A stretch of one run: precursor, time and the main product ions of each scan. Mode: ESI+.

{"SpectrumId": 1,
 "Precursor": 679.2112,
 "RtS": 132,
 "peaks": [[150.0240, 75], [156.0165, 97], [271.0259, 72], [272.0372, 63], [275.1988, 72], [319.1062, 63], [332.0894, 94], [373.1450, 106], [408.1372, 75], [409.1839, 999], [410.1811, 217], [414.9611, 94], [420.0061, 94], [434.0015, 75], [444.2601, 85], [474.2790, 75], [479.0677, 106], [543.6693, 69], [549.5911, 103], [558.5071, 63], [578.9985, 78], [597.0104, 112]]}

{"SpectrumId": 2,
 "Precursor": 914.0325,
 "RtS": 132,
 "peaks": [[226.2506, 90], [268.1327, 72], [271.0336, 90], [293.0146, 999], [294.0138, 168], [295.0088, 142], [310.9940, 72], [311.0343, 127], [409.1828, 75], [410.1784, 96], [428.4043, 101], [465.0836, 87], [485.9424, 78], [511.0925, 96], [577.0593, 139], [579.0099, 90], [607.0074, 78], [644.0055, 171], [692.5289, 101], [700.1088, 78], [762.7427, 93], [858.0554, 78]]}

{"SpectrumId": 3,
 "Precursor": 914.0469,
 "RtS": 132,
 "peaks": [[223.0543, 61], [283.1662, 75], [292.7611, 77], [293.0134, 999], [294.0260, 122], [295.0085, 98], [303.1311, 103], [311.0227, 63], [369.0817, 56], [427.9308, 75], [450.4151, 61], [517.0094, 66], [536.9463, 84], [558.0112, 82], [562.8854, 66], [581.0157, 63], [587.0237, 66], [644.0150, 68], [656.6818, 63], [683.9966, 66], [719.6616, 70], [778.8229, 66]]}

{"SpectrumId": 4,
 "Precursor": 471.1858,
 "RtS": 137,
 "peaks": [[133.0402, 72], [181.0509, 53], [185.0461, 59], [209.0677, 59], [216.1200, 70], [219.0606, 85], [234.0842, 83], [235.0392, 51], [236.0512, 66], [266.9648, 57], [287.9413, 87], [294.0284, 51], [313.2227, 53], [318.0492, 55], [349.0180, 49], [356.2345, 55], [370.1340, 53], [424.0783, 55], [432.1007, 51], [469.1749, 78], [469.2186, 66], [471.1825, 999]]}

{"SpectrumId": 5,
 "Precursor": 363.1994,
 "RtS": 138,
 "peaks": [[169.0703, 756], [189.9478, 513], [196.0074, 648], [206.0945, 729], [230.0659, 702], [235.0390, 999], [255.0849, 432], [268.0348, 837], [270.0167, 621], [270.9166, 729], [277.1098, 432], [284.0928, 702], [293.0162, 702], [299.0129, 459], [305.2446, 540], [306.9259, 513], [361.1837, 702]]}

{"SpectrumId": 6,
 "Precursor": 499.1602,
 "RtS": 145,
 "peaks": [[181.0679, 59], [227.1066, 52], [231.0495, 46], [238.9343, 74], [272.7001, 67], [277.0988, 52], [303.1245, 55], [306.0294, 46], [332.0620, 43], [335.0541, 48], [337.1108, 229], [338.1047, 115], [338.1502, 46], [373.9616, 63], [416.0727, 55], [464.5623, 44], [478.5032, 50], [479.2474, 117], [479.2882, 76], [483.0847, 44], [497.2522, 163], [499.1537, 999]]}

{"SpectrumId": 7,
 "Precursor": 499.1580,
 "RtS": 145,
 "peaks": [[137.0559, 29], [179.0679, 26], [190.0870, 37], [225.1073, 27], [233.0757, 27], [246.1703, 43], [264.0758, 30], [281.1386, 27], [321.0202, 29], [331.0559, 32], [334.1183, 31], [337.1023, 60], [367.0913, 29], [399.0313, 28], [423.1320, 29], [423.2623, 31], [453.2169, 31], [459.9950, 27], [479.2440, 41], [480.2505, 32], [497.2576, 341], [499.1590, 999]]}

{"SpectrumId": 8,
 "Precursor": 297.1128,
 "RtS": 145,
 "peaks": [[81.0130, 78], [95.0473, 78], [123.1182, 87], [136.0392, 144], [160.1052, 81], [169.0456, 105], [184.0029, 132], [189.0701, 171], [191.0878, 102], [194.0700, 141], [196.0890, 105], [208.1012, 78], [209.0934, 120], [218.0476, 105], [219.0836, 99], [237.0926, 999], [238.0928, 150], [257.2516, 96], [275.0847, 99], [279.1005, 316], [281.1133, 132], [297.1166, 572]]}

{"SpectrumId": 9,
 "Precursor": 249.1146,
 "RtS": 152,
 "peaks": [[91.0544, 57], [133.0677, 64], [139.0081, 57], [152.0675, 90], [156.0055, 49], [159.0976, 51], [160.0543, 75], [161.0641, 62], [164.0343, 51], [166.0571, 62], [169.0542, 62], [189.0416, 57], [193.0972, 82], [194.1097, 126], [203.0711, 57], [205.0250, 54], [210.0093, 77], [219.0148, 85], [219.1065, 70], [227.1052, 82], [231.1077, 82], [249.1147, 999]]}

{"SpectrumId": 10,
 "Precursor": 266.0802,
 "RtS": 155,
 "peaks": [[95.0466, 201], [98.9738, 162], [107.0482, 128], [129.1034, 128], [130.0751, 134], [156.0633, 123], [162.0637, 195], [162.0945, 156], [164.0300, 128], [175.0398, 128], [187.0791, 123], [191.0718, 117], [199.0818, 162], [207.0784, 140], [209.1122, 151], [218.0899, 173], [219.0187, 151], [220.9886, 167], [229.2014, 179], [237.0239, 156], [249.1116, 999], [250.1204, 123]]}

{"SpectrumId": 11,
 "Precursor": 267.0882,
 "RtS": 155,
 "peaks": [[139.0523, 146], [152.0339, 243], [159.0776, 194], [173.9902, 180], [176.9832, 160], [187.0487, 125], [187.0764, 208], [192.0757, 153], [212.0726, 208], [219.0754, 146], [220.0929, 146], [233.0241, 125], [233.1091, 132], [239.1063, 153], [243.0464, 243], [249.1097, 999], [250.1097, 160], [251.1210, 194], [252.1090, 187], [253.1257, 173], [258.1196, 125], [265.1448, 125]]}

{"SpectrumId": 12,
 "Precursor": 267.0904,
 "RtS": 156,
 "peaks": [[106.0375, 301], [107.0477, 198], [131.9790, 155], [135.0462, 241], [158.0204, 172], [163.1116, 164], [167.0827, 207], [173.0933, 284], [180.9798, 138], [189.1340, 241], [191.0640, 232], [208.1070, 301], [219.1034, 284], [227.0586, 181], [234.0486, 301], [249.1086, 999], [251.1713, 181], [265.0534, 327], [265.1404, 301]]}

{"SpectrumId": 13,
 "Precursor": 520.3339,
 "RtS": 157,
 "peaks": [[87.0445, 90], [89.0584, 501], [133.0854, 403], [175.0948, 83], [177.1091, 226], [198.9825, 106], [221.1396, 189], [237.1140, 83], [265.1599, 94], [283.1795, 98], [285.1199, 98], [329.1336, 94], [338.0604, 143], [371.2242, 94], [376.9344, 87], [425.1311, 94], [434.1139, 106], [435.0168, 128], [474.1354, 94], [503.3087, 667], [504.3097, 143], [520.3374, 999]]}

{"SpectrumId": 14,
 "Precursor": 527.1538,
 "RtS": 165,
 "peaks": [[185.0784, 68], [239.0979, 76], [249.1222, 71], [263.0240, 88], [264.9855, 91], [267.1113, 88], [300.0517, 59], [345.1387, 85], [351.1716, 59], [351.4208, 71], [365.0259, 65], [365.1011, 344], [366.1094, 106], [412.0231, 59], [419.0830, 59], [439.6577, 73], [493.1018, 68], [511.2940, 68], [523.7764, 68], [525.1222, 65], [525.3028, 71], [527.1555, 999]]}

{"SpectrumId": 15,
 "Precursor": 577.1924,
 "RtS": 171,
 "peaks": [[127.0379, 87], [193.0509, 66], [199.0722, 95], [216.9244, 71], [268.0633, 85], [268.7194, 69], [305.0823, 79], [334.2601, 85], [349.1699, 92], [350.0803, 71], [355.2687, 87], [438.1388, 63], [440.9634, 63], [445.1281, 95], [460.9615, 90], [494.1640, 71], [495.2966, 74], [561.3378, 63], [575.1699, 71], [575.2037, 77], [575.2588, 127], [577.1901, 999]]}

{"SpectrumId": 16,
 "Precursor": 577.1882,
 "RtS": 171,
 "peaks": [[167.0387, 87], [181.9636, 90], [245.1622, 65], [251.0894, 70], [270.9142, 65], [280.1454, 90], [291.1176, 115], [307.0771, 73], [347.0735, 68], [353.9856, 104], [396.1301, 68], [405.1357, 68], [430.6591, 146], [455.1481, 93], [461.0553, 84], [465.4751, 76], [510.1315, 96], [519.1375, 70], [543.0887, 68], [575.1666, 101], [575.2697, 101], [577.1926, 999]]}

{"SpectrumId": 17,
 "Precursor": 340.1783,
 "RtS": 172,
 "peaks": [[89.0623, 53], [122.9995, 44], [133.0825, 46], [155.0722, 41], [161.0703, 53], [163.0285, 41], [175.9545, 39], [176.0658, 37], [181.0576, 46], [183.0215, 57], [207.1062, 57], [212.0347, 37], [242.0292, 39], [267.1591, 89], [291.1393, 44], [293.1645, 41], [295.0488, 39], [316.0841, 69], [321.9611, 39], [327.1025, 53], [337.0755, 46], [340.1789, 999]]}

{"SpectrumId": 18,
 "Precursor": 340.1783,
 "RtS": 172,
 "peaks": [[112.0874, 62], [113.1001, 69], [133.1154, 41], [136.1162, 69], [173.9961, 59], [180.9578, 75], [181.0992, 48], [223.1368, 53], [246.0033, 69], [253.0460, 46], [278.1492, 53], [297.0629, 41], [303.1580, 39], [313.1578, 46], [337.3664, 37], [338.6768, 85], [340.1790, 999]]}

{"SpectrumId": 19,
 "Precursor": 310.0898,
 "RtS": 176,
 "peaks": [[81.0321, 255], [123.0829, 289], [135.0734, 300], [139.0795, 322], [167.0768, 355], [170.9923, 355], [175.0433, 378], [189.1315, 366], [195.0393, 355], [201.1339, 999], [227.0918, 400], [235.1089, 311], [249.0036, 289], [249.0884, 255], [250.0085, 277], [253.0900, 255], [287.0759, 277], [290.1853, 333], [291.1614, 255], [293.0721, 799], [308.1571, 389], [310.0894, 277]]}

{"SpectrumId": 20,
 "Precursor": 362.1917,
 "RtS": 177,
 "peaks": [[132.1017, 43], [143.0844, 69], [149.1125, 48], [163.9471, 35], [177.0876, 52], [177.1110, 60], [183.0597, 39], [222.1923, 48], [251.0438, 56], [264.9225, 35], [277.0056, 54], [278.0746, 50], [290.0893, 60], [297.1432, 61], [305.1299, 48], [315.1834, 35], [317.1023, 33], [322.0936, 48], [327.0110, 48], [333.1309, 61], [343.1110, 35], [362.1905, 999]]}

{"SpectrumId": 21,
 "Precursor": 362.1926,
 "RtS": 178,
 "peaks": [[98.9759, 81], [133.0860, 77], [141.0923, 74], [157.0298, 84], [162.0718, 71], [210.9253, 74], [221.0744, 77], [233.1169, 68], [249.0706, 74], [260.9775, 64], [288.3412, 113], [303.0833, 100], [311.1025, 74], [315.0649, 93], [328.1176, 113], [341.0647, 81], [345.0353, 84], [347.1812, 81], [351.0119, 77], [351.1492, 64], [359.6721, 97], [362.1938, 999]]}

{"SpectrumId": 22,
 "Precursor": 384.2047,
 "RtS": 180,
 "peaks": [[89.0566, 50], [102.0666, 46], [119.0197, 30], [133.0613, 30], [144.0775, 62], [151.0779, 28], [160.0281, 29], [166.0908, 87], [188.1054, 29], [199.0649, 46], [250.0811, 33], [282.9156, 27], [296.1196, 37], [304.0816, 28], [351.1967, 40], [368.1236, 30], [378.1903, 32], [380.4500, 28], [381.6995, 79], [382.1646, 39], [382.2002, 80], [384.2058, 999]]}

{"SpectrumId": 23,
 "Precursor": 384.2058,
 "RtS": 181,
 "peaks": [[110.0700, 33], [112.0842, 31], [129.1018, 36], [133.0830, 53], [137.0589, 33], [155.0983, 63], [166.0932, 76], [183.0853, 30], [188.0092, 31], [188.1006, 30], [210.1199, 41], [279.9951, 37], [305.1736, 39], [309.1243, 36], [313.1243, 33], [351.2383, 46], [359.6817, 56], [365.1954, 31], [369.1813, 32], [373.7145, 36], [382.1992, 67], [384.2057, 999]]}

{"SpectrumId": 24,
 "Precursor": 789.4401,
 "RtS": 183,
 "peaks": [[123.0404, 46], [133.0889, 53], [200.0615, 68], [217.9189, 44], [247.0751, 44], [274.0320, 59], [279.0411, 51], [312.8879, 59], [316.9872, 53], [323.9666, 46], [349.1532, 44], [360.9630, 77], [418.0894, 53], [446.8766, 46], [516.2095, 64], [566.0954, 66], [585.4337, 60], [595.5864, 46], [596.4913, 55], [597.9594, 46], [644.0217, 104], [789.4449, 999]]}

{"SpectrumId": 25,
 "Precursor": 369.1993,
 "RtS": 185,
 "peaks": [[95.0759, 82], [100.0490, 84], [140.9859, 93], [151.0350, 76], [163.1149, 76], [173.0966, 111], [175.0276, 134], [207.9531, 76], [246.1597, 76], [271.0876, 87], [274.0797, 93], [283.0291, 76], [303.1174, 108], [348.9989, 84], [349.1496, 82], [349.2493, 90], [351.1416, 82], [356.6840, 79], [366.6922, 99], [367.2003, 160], [367.2681, 79], [369.2015, 999]]}

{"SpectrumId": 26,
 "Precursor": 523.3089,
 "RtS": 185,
 "peaks": [[140.0523, 82], [201.1023, 85], [207.0246, 72], [210.0270, 72], [235.1053, 102], [247.0878, 135], [250.9038, 69], [262.2977, 122], [279.1216, 79], [298.1049, 72], [305.9725, 76], [338.9671, 82], [341.9841, 79], [344.0240, 79], [398.0386, 69], [429.9923, 82], [431.1716, 69], [453.0670, 92], [464.0169, 82], [488.2278, 76], [521.2876, 112], [523.3135, 999]]}

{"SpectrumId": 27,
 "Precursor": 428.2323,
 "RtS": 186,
 "peaks": [[110.9905, 39], [143.0826, 45], [149.0112, 50], [180.0953, 45], [207.0633, 53], [207.1242, 55], [210.1145, 45], [251.0516, 44], [281.0072, 45], [314.9587, 50], [331.1107, 41], [368.9703, 45], [369.9690, 42], [373.7223, 44], [404.0393, 42], [405.2042, 45], [409.1018, 45], [410.9992, 41], [425.7212, 73], [426.2231, 64], [426.2586, 70], [428.2336, 999]]}

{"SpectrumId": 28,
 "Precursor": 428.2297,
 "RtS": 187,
 "peaks": [[87.0433, 32], [133.0842, 69], [167.0381, 26], [187.1167, 29], [232.1306, 29], [247.1436, 29], [266.0300, 28], [276.1518, 32], [285.0479, 31], [289.0756, 39], [327.0665, 39], [376.4601, 30], [388.1472, 29], [404.0902, 35], [417.2467, 35], [417.7450, 43], [418.7352, 26], [421.0649, 37], [425.2165, 47], [425.7267, 72], [426.2194, 55], [428.2321, 999]]}

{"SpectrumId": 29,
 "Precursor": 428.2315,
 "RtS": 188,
 "peaks": [[89.0600, 42], [144.0732, 39], [177.1124, 51], [180.0574, 42], [202.1074, 43], [202.9584, 51], [214.1762, 45], [222.0833, 72], [228.0098, 63], [251.1357, 47], [253.9103, 61], [254.0736, 45], [265.0872, 42], [284.9716, 37], [311.0165, 43], [313.0077, 45], [322.1226, 37], [350.1671, 37], [391.0509, 43], [406.1057, 37], [425.7375, 43], [428.2263, 999]]}

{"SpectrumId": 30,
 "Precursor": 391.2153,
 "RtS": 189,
 "peaks": [[149.0163, 115], [154.9993, 78], [177.0118, 72], [190.1008, 72], [203.0649, 84], [221.1388, 78], [229.0656, 87], [237.0822, 72], [275.0668, 75], [277.1339, 147], [283.1042, 121], [301.0787, 72], [306.1143, 84], [333.1057, 78], [351.0403, 84], [351.9371, 75], [356.0619, 98], [375.1006, 104], [380.2264, 84], [389.1885, 118], [389.2122, 81], [391.2156, 999]]}

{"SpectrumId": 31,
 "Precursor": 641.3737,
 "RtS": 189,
 "peaks": [[201.0413, 64], [246.9240, 51], [288.9651, 44], [301.1079, 45], [328.0975, 45], [334.9873, 45], [335.1125, 42], [343.9646, 68], [359.2602, 61], [372.0111, 64], [398.1953, 55], [399.0233, 47], [412.8444, 45], [467.5148, 51], [491.7237, 57], [495.0746, 42], [525.2783, 45], [547.5401, 66], [556.2076, 53], [602.0157, 89], [622.0402, 51], [641.3779, 999]]}

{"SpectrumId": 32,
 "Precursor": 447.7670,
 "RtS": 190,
 "peaks": [[146.9555, 634], [153.0885, 596], [166.0976, 999], [173.0155, 461], [177.1069, 480], [205.0285, 480], [207.0174, 461], [231.0830, 500], [260.9791, 519], [293.9837, 519], [335.9491, 480], [341.9226, 500], [344.1349, 519], [352.1221, 576], [352.9892, 634], [377.0010, 480], [387.9110, 519], [390.0911, 538], [401.1719, 538], [402.1632, 500], [420.9483, 730], [439.2596, 576]]}

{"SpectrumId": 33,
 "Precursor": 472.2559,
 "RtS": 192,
 "peaks": [[89.0558, 20], [102.0720, 33], [111.0758, 19], [122.0705, 23], [133.0870, 23], [163.0804, 23], [233.1692, 23], [241.1052, 23], [285.0928, 23], [303.1082, 25], [329.1381, 23], [363.0703, 26], [365.1410, 24], [417.1769, 26], [429.1093, 22], [451.0464, 20], [460.9100, 23], [461.2647, 26], [469.2491, 111], [469.7477, 23], [469.7728, 26], [472.2569, 999]]}

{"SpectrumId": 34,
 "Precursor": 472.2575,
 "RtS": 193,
 "peaks": [[133.0853, 56], [147.0994, 31], [166.1001, 37], [177.1071, 31], [232.1311, 57], [237.0916, 32], [264.0476, 31], [291.0343, 32], [293.2071, 29], [304.8226, 29], [311.1007, 30], [324.0190, 30], [333.1289, 32], [351.2612, 33], [393.0642, 34], [447.2312, 38], [450.7699, 36], [461.2641, 63], [468.8154, 35], [469.2497, 77], [469.7412, 46], [472.2539, 999]]}

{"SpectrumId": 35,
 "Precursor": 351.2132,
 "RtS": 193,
 "peaks": [[99.0796, 59], [121.0647, 51], [125.0917, 48], [152.9850, 51], [162.0027, 59], [173.9964, 76], [177.0478, 59], [177.1148, 53], [209.0585, 48], [210.0746, 90], [210.1127, 51], [236.1031, 82], [237.0518, 84], [242.9568, 53], [250.9309, 68], [260.0333, 101], [277.1182, 79], [293.1458, 62], [309.1728, 62], [333.2067, 56], [349.1975, 158], [351.2124, 999]]}

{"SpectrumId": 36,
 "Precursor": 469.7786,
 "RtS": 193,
 "peaks": [[117.0900, 446], [133.0866, 722], [166.0940, 425], [173.0775, 489], [211.1663, 638], [224.0041, 531], [251.0816, 531], [274.1522, 595], [354.9204, 446], [367.0529, 446], [389.2456, 574], [405.2276, 638], [407.4878, 744], [409.1704, 659], [409.2237, 659], [410.0518, 552], [426.9664, 489], [432.7870, 786], [441.2085, 574], [461.2611, 893], [461.7640, 765], [467.2650, 999]]}

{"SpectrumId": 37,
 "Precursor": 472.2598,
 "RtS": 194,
 "peaks": [[89.0575, 115], [90.0631, 47], [97.0689, 46], [144.0741, 57], [194.1275, 44], [202.0676, 61], [232.1313, 151], [261.0937, 46], [285.1400, 47], [297.0820, 50], [342.2115, 63], [350.0861, 42], [353.0598, 47], [369.0268, 50], [369.1845, 58], [396.1330, 46], [449.0038, 44], [452.6689, 52], [461.2651, 69], [469.2424, 115], [469.7422, 93], [472.2566, 999]]}

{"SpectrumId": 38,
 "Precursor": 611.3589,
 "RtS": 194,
 "peaks": [[115.0873, 82], [203.0566, 82], [223.0401, 77], [235.1238, 88], [237.1163, 100], [269.0087, 74], [270.0682, 77], [273.9589, 100], [281.9457, 74], [292.0600, 71], [293.0663, 68], [294.0195, 77], [296.9080, 77], [306.9343, 80], [348.4185, 77], [389.0485, 71], [419.1319, 71], [499.4232, 106], [519.7950, 80], [542.6218, 97], [609.3126, 80], [611.3593, 999]]}

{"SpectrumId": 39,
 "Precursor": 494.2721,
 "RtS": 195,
 "peaks": [[107.0684, 49], [166.0770, 63], [184.0688, 63], [188.1033, 267], [230.9856, 56], [246.9809, 52], [277.1005, 72], [282.1371, 101], [307.0435, 54], [351.9609, 76], [369.1670, 52], [398.0876, 58], [417.1076, 63], [420.0673, 58], [461.9360, 52], [469.2505, 52], [483.2779, 110], [483.3362, 78], [484.2568, 54], [491.7669, 123], [492.2435, 101], [494.2670, 999]]}

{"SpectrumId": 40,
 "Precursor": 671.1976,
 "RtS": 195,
 "peaks": [[177.0588, 54], [181.0490, 999], [182.0517, 87], [251.0678, 115], [265.0995, 67], [311.0886, 500], [312.0030, 54], [312.0936, 141], [316.1315, 74], [327.1087, 54], [329.0789, 141], [329.1024, 156], [330.1086, 115], [335.0037, 54], [343.1062, 175], [344.0026, 58], [363.1931, 76], [412.0310, 63], [531.0467, 84], [549.2964, 63], [552.6460, 63], [562.1851, 56]]}

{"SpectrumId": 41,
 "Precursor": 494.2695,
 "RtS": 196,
 "peaks": [[122.0201, 36], [144.0858, 40], [183.1008, 37], [191.0756, 38], [219.0230, 41], [242.1369, 34], [245.9388, 34], [249.1300, 34], [260.2250, 43], [277.1010, 38], [325.8671, 43], [330.0175, 34], [334.0786, 44], [334.9601, 48], [352.0916, 44], [365.1209, 41], [459.3409, 49], [475.9786, 36], [491.2574, 85], [491.7501, 38], [492.7689, 49], [494.2690, 999]]}

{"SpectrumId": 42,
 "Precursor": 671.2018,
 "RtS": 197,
 "peaks": [[141.0157, 82], [177.0723, 80], [181.0483, 999], [182.0521, 91], [195.9681, 80], [307.0879, 82], [311.0926, 581], [312.0891, 108], [325.0855, 88], [329.1040, 506], [330.1075, 73], [343.1036, 581], [360.2560, 77], [377.0133, 84], [587.6087, 91], [602.0203, 73], [615.1159, 86], [616.2530, 75], [641.4939, 91], [653.1983, 102], [669.3798, 80], [671.2072, 146]]}

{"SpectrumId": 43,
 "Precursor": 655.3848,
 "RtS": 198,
 "peaks": [[167.0737, 43], [181.0515, 66], [195.1246, 47], [242.9704, 47], [272.1155, 55], [303.1768, 48], [325.9964, 47], [331.1129, 47], [343.9782, 57], [411.1039, 47], [415.1344, 48], [415.8836, 54], [481.1447, 63], [539.5510, 66], [556.8902, 50], [559.0960, 61], [561.3134, 48], [563.6398, 45], [588.0427, 48], [630.9187, 45], [652.8882, 55], [655.3881, 999]]}

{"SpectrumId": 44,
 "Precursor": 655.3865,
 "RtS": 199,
 "peaks": [[205.0483, 94], [225.9993, 76], [227.1297, 71], [239.0259, 68], [254.1224, 129], [264.9010, 79], [274.0511, 62], [363.0320, 94], [363.0884, 106], [371.0354, 62], [377.2655, 73], [378.0759, 76], [409.2252, 62], [430.9908, 62], [475.9914, 65], [484.0794, 94], [495.9976, 76], [509.4855, 59], [569.2322, 82], [616.0719, 59], [653.2732, 65], [655.3870, 999]]}

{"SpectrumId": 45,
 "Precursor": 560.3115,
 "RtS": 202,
 "peaks": [[89.0522, 80], [121.0687, 62], [133.0859, 65], [177.1096, 97], [210.1148, 42], [262.1509, 37], [327.1795, 37], [337.1174, 46], [378.0722, 58], [442.9887, 47], [448.9983, 39], [451.5017, 46], [457.0980, 47], [497.0978, 47], [519.4479, 43], [549.3287, 65], [557.2960, 79], [557.3329, 36], [557.8005, 67], [558.3031, 64], [558.3245, 69], [560.3100, 999]]}

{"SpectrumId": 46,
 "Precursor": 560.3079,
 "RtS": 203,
 "peaks": [[89.0592, 153], [176.1001, 57], [214.0117, 64], [243.1366, 77], [247.0874, 57], [251.0510, 66], [266.9630, 57], [280.1121, 60], [319.1103, 80], [331.0773, 73], [344.2186, 66], [394.0712, 60], [409.1418, 69], [424.2837, 84], [426.1324, 57], [429.1804, 62], [433.0134, 71], [435.6691, 62], [484.0408, 60], [528.0347, 75], [557.3036, 146], [560.3107, 999]]}

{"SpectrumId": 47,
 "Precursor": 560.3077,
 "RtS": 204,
 "peaks": [[89.0553, 135], [133.0854, 253], [155.1019, 167], [166.0807, 73], [174.9524, 86], [177.1162, 78], [199.1254, 259], [215.0068, 86], [286.9767, 75], [304.9434, 65], [310.0915, 73], [345.1232, 67], [352.9569, 73], [378.1197, 86], [389.0278, 86], [389.1164, 73], [392.0870, 92], [414.2185, 105], [421.0293, 65], [505.0793, 86], [547.2475, 92], [560.3152, 999]]}

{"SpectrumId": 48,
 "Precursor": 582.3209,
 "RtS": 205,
 "peaks": [[134.9967, 49], [184.0698, 76], [188.0947, 48], [229.1351, 43], [254.1467, 40], [263.1445, 43], [276.2358, 39], [326.9591, 57], [327.0933, 48], [350.1279, 42], [352.0435, 51], [368.2147, 40], [373.9991, 42], [379.1978, 55], [382.2237, 42], [430.0534, 63], [446.1319, 43], [554.8546, 55], [555.0912, 51], [565.2104, 40], [579.3151, 153], [582.3206, 999]]}

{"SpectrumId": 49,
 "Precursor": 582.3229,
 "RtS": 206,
 "peaks": [[133.0854, 106], [177.1079, 39], [184.0715, 48], [198.1307, 39], [232.1185, 40], [260.0692, 39], [276.1580, 96], [294.0966, 45], [342.1319, 40], [356.0593, 57], [421.9431, 43], [447.1677, 54], [465.1159, 55], [473.0036, 40], [500.0918, 46], [503.1461, 49], [509.2946, 40], [571.3314, 70], [571.8367, 72], [579.2935, 52], [580.3522, 60], [582.3244, 999]]}

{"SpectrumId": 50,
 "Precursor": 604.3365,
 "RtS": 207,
 "peaks": [[89.0593, 202], [166.0911, 81], [184.9405, 78], [255.0571, 105], [260.8050, 114], [276.8727, 75], [284.9629, 81], [300.0947, 84], [321.1289, 102], [349.0099, 72], [363.0178, 105], [387.0432, 75], [418.9262, 84], [459.1247, 84], [478.2534, 78], [542.8360, 105], [551.3127, 72], [584.2263, 84], [593.3358, 238], [601.7541, 114], [601.8572, 120], [604.3361, 999]]}

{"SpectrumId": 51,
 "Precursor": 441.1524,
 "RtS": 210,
 "peaks": [[89.0551, 69], [144.0755, 149], [219.0606, 77], [228.0666, 80], [232.1332, 83], [246.9776, 72], [261.1465, 102], [263.0789, 91], [289.9527, 83], [293.0007, 83], [311.9507, 83], [328.1230, 72], [333.0540, 80], [365.0249, 88], [376.9701, 72], [378.9899, 118], [381.0159, 80], [424.1366, 77], [429.7059, 77], [439.2401, 74], [439.5294, 77], [441.1558, 999]]}

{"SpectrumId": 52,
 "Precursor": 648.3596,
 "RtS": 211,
 "peaks": [[133.0909, 86], [144.0763, 103], [235.1320, 79], [303.1049, 86], [311.0136, 93], [327.0225, 79], [327.0906, 172], [390.9886, 121], [433.1288, 86], [441.1380, 83], [489.0987, 86], [496.0827, 96], [530.9694, 90], [534.5805, 83], [548.1785, 90], [591.1336, 93], [601.2135, 110], [645.0363, 141], [645.8877, 134], [646.0212, 90], [646.3315, 110], [648.3646, 999]]}

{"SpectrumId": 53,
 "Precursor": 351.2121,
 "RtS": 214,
 "peaks": [[99.0439, 61], [107.0830, 48], [172.0748, 66], [185.0761, 92], [191.0225, 53], [191.9390, 88], [202.0945, 70], [205.0372, 53], [211.1394, 70], [244.9745, 59], [250.0919, 53], [251.1217, 50], [261.1500, 61], [268.9891, 50], [269.9323, 57], [277.1200, 81], [278.7277, 53], [293.2235, 61], [333.1998, 103], [349.1306, 53], [349.2006, 134], [351.2160, 999]]}

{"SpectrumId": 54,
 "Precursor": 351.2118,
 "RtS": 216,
 "peaks": [[87.0235, 64], [134.9939, 66], [147.1223, 40], [163.0632, 79], [203.0408, 51], [211.1334, 100], [217.9702, 70], [221.1234, 57], [238.0357, 72], [239.1619, 45], [243.0943, 57], [247.9373, 94], [265.1419, 51], [271.0462, 47], [287.1968, 53], [302.9555, 45], [326.9409, 51], [333.1934, 121], [335.0203, 57], [335.2282, 42], [349.1912, 261], [351.2157, 999]]}

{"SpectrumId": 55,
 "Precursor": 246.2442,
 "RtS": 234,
 "peaks": [[160.0854, 100], [162.9704, 79], [168.9767, 61], [187.0558, 61], [189.0063, 53], [195.0137, 45], [199.9770, 87], [201.0020, 55], [206.0828, 108], [214.0616, 47], [224.1875, 69], [229.1141, 74], [234.0782, 71], [238.1134, 74], [246.2428, 999]]}

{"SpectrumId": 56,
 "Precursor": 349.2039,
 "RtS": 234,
 "peaks": [[84.0907, 81], [107.0828, 89], [133.0848, 53], [138.9873, 89], [140.9946, 67], [150.9313, 56], [157.0159, 92], [164.0258, 64], [208.0022, 59], [223.1308, 64], [226.9821, 53], [235.9682, 84], [237.9795, 56], [248.0122, 56], [249.9484, 64], [255.9991, 64], [260.9799, 84], [265.0594, 75], [293.1732, 67], [297.0995, 59], [324.1730, 53], [349.1992, 999]]}

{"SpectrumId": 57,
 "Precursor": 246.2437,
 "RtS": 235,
 "peaks": [[88.0811, 71], [106.0904, 54], [111.0767, 68], [137.1378, 57], [141.9704, 59], [156.9829, 61], [169.0458, 66], [175.0237, 49], [186.0721, 66], [191.9775, 47], [202.2089, 66], [208.0001, 71], [218.0349, 54], [218.9964, 80], [225.0980, 61], [228.2254, 87], [229.0102, 49], [235.0448, 80], [235.9971, 54], [237.1020, 52], [238.0928, 71], [246.2452, 999]]}

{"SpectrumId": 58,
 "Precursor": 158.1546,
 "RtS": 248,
 "peaks": [[97.0653, 87], [102.0935, 178], [134.9491, 103], [134.9846, 54], [158.1552, 999]]}

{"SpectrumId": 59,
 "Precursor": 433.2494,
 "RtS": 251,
 "peaks": [[101.0589, 92], [117.0713, 67], [139.0041, 89], [139.1057, 77], [171.1071, 251], [177.0998, 83], [223.0624, 80], [227.1276, 999], [236.9075, 86], [245.1418, 190], [246.1428, 101], [248.1434, 95], [261.1569, 74], [274.9822, 101], [318.9991, 83], [343.1258, 89], [351.2084, 89], [369.0327, 80], [402.2612, 70], [415.2195, 313], [415.2490, 181], [417.2264, 104]]}

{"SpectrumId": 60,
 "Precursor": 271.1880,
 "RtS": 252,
 "peaks": [[93.0599, 53], [113.1305, 96], [121.1003, 77], [145.1064, 77], [157.0775, 96], [193.1598, 65], [200.0508, 96], [201.0089, 93], [204.9055, 84], [227.0750, 114], [233.0706, 56], [246.1231, 62], [246.9780, 59], [271.1886, 999]]}

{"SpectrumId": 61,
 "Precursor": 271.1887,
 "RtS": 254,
 "peaks": [[115.0040, 42], [133.1028, 55], [135.1037, 51], [156.0079, 49], [170.9593, 40], [228.0985, 72], [231.1997, 87], [263.0796, 40], [271.1878, 999]]}

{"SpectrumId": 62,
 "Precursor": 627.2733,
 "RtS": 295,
 "peaks": [[168.0069, 77], [227.0584, 107], [227.1288, 141], [241.0843, 82], [245.9381, 79], [319.1093, 79], [378.1637, 77], [394.9746, 98], [405.2233, 75], [405.4650, 70], [414.9863, 79], [437.2136, 91], [453.1918, 111], [541.0093, 84], [560.0233, 98], [606.1123, 86], [623.0247, 186], [623.6931, 82], [624.0338, 999], [625.0330, 213], [625.3040, 82], [627.2724, 193]]}

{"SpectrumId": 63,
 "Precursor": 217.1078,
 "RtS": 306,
 "peaks": [[86.9791, 68], [158.0246, 55], [167.0372, 59], [190.9513, 62], [199.0598, 52], [205.0071, 114], [217.1071, 999]]}
